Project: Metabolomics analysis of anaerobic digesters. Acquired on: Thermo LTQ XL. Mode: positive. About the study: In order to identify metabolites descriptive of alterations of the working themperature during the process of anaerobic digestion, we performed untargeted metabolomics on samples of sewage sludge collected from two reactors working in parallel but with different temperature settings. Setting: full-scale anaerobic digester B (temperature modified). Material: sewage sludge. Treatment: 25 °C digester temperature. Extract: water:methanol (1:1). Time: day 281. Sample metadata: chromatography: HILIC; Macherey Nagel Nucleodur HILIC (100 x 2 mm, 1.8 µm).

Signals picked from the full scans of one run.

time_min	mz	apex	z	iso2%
22.69	124.086	1.1e4	-	-
22.70	123.091	3.7e5	-	-
22.70	165.109	3.1e5	-	-
22.70	114.091	1.7e4	-	-
22.70	164.139	8.3e3	-	-
22.72	302.305	1.2e4	-	-
22.73	120.966	1.7e4	-	-
22.75	81.987	2.4e4	-	-
22.75	267.172	8.1e3	-	-
22.76	449.216	9.0e3	-	-
22.78	325.073	1.4e4	-	-
22.78	391.284	1.0e4	-	-
22.81	60.044	3.9e5	-	-
22.81	165.109	3.1e5	-	-
22.81	81.987	1.8e4	-	-
22.81	104.107	1.1e4	-	-
22.85	155.087	9.0e3	-	-
22.87	164.106	8.2e4	-	-
22.87	120.966	2.2e4	-	-
22.87	288.117	1.2e4	-	-
22.87	207.159	9.1e3	-	-
22.87	378.321	8.3e3	-	-
22.88	60.044	3.8e5	-	-
22.88	64.015	3.3e5	-	-
22.88	123.091	3.2e5	-	-
22.88	165.115	1.5e4	-	-
22.88	212.086	1.2e4	-	-
22.90	164.114	6.3e4	-	-
22.90	146.094	3.3e4	-	-
22.90	164.079	1.8e4	-	-
22.90	164.140	1.8e4	-	-
22.90	281.189	9.4e3	-	-
22.90	309.098	8.1e3	-	-
22.91	79.989	3.7e5	-	-
22.94	326.067	1.0e4	-	-
22.97	60.044	3.9e5	-	-
22.97	123.091	3.8e5	-	-
22.97	101.071	9.2e4	-	-
22.97	224.128	8.4e3	-	-
22.97	77.071	7.9e3	-	-
22.99	112.895	2.1e4	-	-
22.99	411.321	1.3e4	-	-
22.99	114.091	1.1e4	-	-
22.99	482.404	8.1e3	-	-
23.06	60.044	3.8e5	-	-
23.08	164.140	1.4e4	-	-
23.08	289.112	9.0e3	-	-
23.08	391.284	8.7e3	-	-
23.08	164.096	8.1e3	-	-
23.09	164.114	4.7e4	-	-
23.09	77.004	8.2e3	-	-
23.11	112.895	2.8e4	-	-
23.14	105.042	1.1e4	-	-
23.15	60.044	3.8e5	-	-
23.15	325.072	1.7e4	-	-
23.15	268.099	1.1e4	-	-
23.15	83.060	8.9e3	-	-
23.15	267.171	7.9e3	-	-
23.17	281.189	1.2e4	-	-
23.17	449.216	1.0e4	-	-
23.18	438.379	8.0e3	-	-
23.21	166.114	1.5e4	-	-
23.24	114.091	1.6e4	-	-
23.24	114.892	1.0e4	-	-
23.24	164.094	1.0e4	-	-
23.27	60.044	3.8e5	-	-
23.27	286.119	3.0e4	-	-
23.27	56.049	1.0e4	-	-
23.27	415.324	8.5e3	-	-
23.29	124.086	1.1e4	-	-
23.29	609.175	9.2e3	-	-
23.32	326.067	1.4e4	-	-
23.33	146.094	1.8e4	-	-
23.33	286.108	1.4e4	-	-
23.33	124.094	1.2e4	-	-
23.33	201.026	9.4e3	-	-
23.33	164.079	9.2e3	-	-
23.33	164.124	8.1e3	-	-
23.35	268.097	2.2e4	-	-
23.35	81.987	2.2e4	-	-
23.39	96.921	1.3e4	-	-
23.39	104.992	1.0e4	-	-
23.41	114.091	1.5e4	-	-
23.41	263.178	9.3e3	-	-
23.43	165.109	2.4e5	1	-
23.46	164.106	7.5e4	-	-
23.47	60.044	3.9e5	-	-
23.47	118.086	1.1e5	-	-
23.47	112.896	1.9e4	-	-
23.47	286.107	1.5e4	-	-
23.49	123.091	2.7e5	-	-
23.49	164.100	1.3e4	-	-
23.50	165.109	2.7e5	-	-
23.50	325.072	1.5e4	-	-
23.50	406.202	1.1e4	-	-
23.50	330.336	9.6e3	-	-
23.50	503.376	8.7e3	-	-
23.52	287.116	9.0e4	-	-
23.52	112.895	2.8e4	-	-
23.52	178.125	1.9e4	-	-
23.52	224.128	8.4e3	-	-
23.53	60.044	3.9e5	-	-
23.53	64.015	3.1e5	1	-
23.55	146.094	1.3e4	-	-
23.55	217.104	8.2e3	-	-
23.58	60.044	3.5e5	-	-
23.58	123.091	2.3e5	-	-
23.59	114.091	1.3e4	-	-
23.61	81.044	9.9e3	-	-
23.62	287.116	9.8e4	-	-
23.62	95.024	7.9e3	-	-
23.64	164.106	7.3e4	-	-
23.64	124.095	1.1e4	-	-
23.65	170.128	2.1e4	-	-
23.65	120.966	1.4e4	-	-
23.70	164.115	3.6e4	-	-
23.70	164.116	2.2e4	-	-
23.71	79.989	3.9e5	-	-
23.73	164.106	4.7e4	-	-
23.73	164.140	1.2e4	-	-
23.74	286.108	1.7e4	-	-
23.74	325.073	1.5e4	-	-
23.74	394.352	1.0e4	-	-
23.74	81.044	8.7e3	-	-
23.76	60.044	3.7e5	-	-
23.79	268.103	8.6e3	-	-
23.80	166.114	1.3e4	-	-
23.83	268.096	2.4e4	-	-
23.83	158.012	1.1e4	-	-
23.85	123.091	2.5e5	-	-
23.86	118.086	1.1e5	-	-
23.86	112.895	2.3e4	-	-
23.88	114.091	1.5e4	-	-
23.89	64.015	2.3e5	-	-
23.91	326.067	1.1e4	-	-
23.93	286.119	2.4e4	-	-
23.94	286.108	1.9e4	-	-
23.94	411.322	1.0e4	-	-
23.99	104.992	1.0e4	-	-
24.02	286.105	1.2e4	-	-
24.03	64.015	3.2e5	-	-
24.03	287.116	8.9e4	-	-
24.03	81.987	2.6e4	-	-
24.03	268.097	2.4e4	-	-
24.03	222.163	2.1e4	-	-
24.03	302.305	1.7e4	-	-
24.03	166.116	1.3e4	-	-
24.03	267.171	1.2e4	-	-
24.03	286.121	1.2e4	-	-
24.03	66.149	1.1e4	-	-
24.03	394.352	1.1e4	-	-
24.03	167.110	8.5e3	-	-
24.03	325.069	8.4e3	-	-
24.03	309.098	8.4e3	-	-
24.05	358.367	1.0e4	-	-
24.06	64.015	2.6e5	-	-
24.06	326.066	1.2e4	-	-
24.08	60.044	3.7e5	1	-
24.08	286.119	1.8e4	-	-
24.08	268.103	1.2e4	-	-
24.08	195.122	9.1e3	-	-
24.09	112.895	2.4e4	-	-
24.09	105.042	1.5e4	-	-
24.12	164.106	4.9e4	-	-
24.12	288.117	1.0e4	-	-
24.14	88.075	9.3e4	-	-
24.17	165.109	1.6e5	-	-
24.17	449.216	8.5e3	-	-
24.18	64.015	2.7e5	-	-
24.18	526.430	8.1e3	-	-
24.23	120.966	1.2e4	-	-
24.23	146.094	8.4e3	-	-
24.26	81.987	1.8e4	-	-
24.26	326.066	1.0e4	-	-
24.27	123.091	1.9e5	-	-
24.27	192.141	2.3e4	-	-
24.32	146.093	1.4e4	-	-
24.32	463.302	1.1e4	-	-
24.37	326.067	8.3e3	-	-
24.41	56.049	8.0e3	-	-
24.43	81.044	8.6e3	-	-
24.49	64.015	1.9e5	-	-
24.49	59.059	2.0e4	-	-
24.49	286.120	1.4e4	-	-
24.49	325.072	1.2e4	-	-
24.52	60.044	3.5e5	-	-
24.52	64.015	2.4e5	-	-
24.52	164.119	8.2e3	-	-
24.56	104.992	9.9e3	-	-
24.58	60.044	3.3e5	-	-
24.58	325.072	1.4e4	-	-
24.61	88.075	8.9e4	-	-
24.64	165.109	1.0e5	1	-
24.69	79.989	3.6e5	-	-
24.69	56.049	8.1e3	-	-
24.70	83.060	9.2e3	-	-
24.72	59.061	2.3e4	-	-
24.73	60.044	3.2e5	-	-
24.73	64.015	2.6e5	-	-
24.73	88.075	9.5e4	-	-
24.73	114.091	1.3e4	-	-
24.76	165.109	9.7e4	-	-
24.78	64.015	2.5e5	-	-
24.82	60.044	2.9e5	-	-
24.84	79.989	3.9e5	-	-
24.84	104.992	1.6e4	-	-
24.84	146.094	1.1e4	-	-
24.84	164.115	1.0e4	-	-
24.86	81.988	1.5e4	-	-
24.87	64.015	2.8e5	-	-
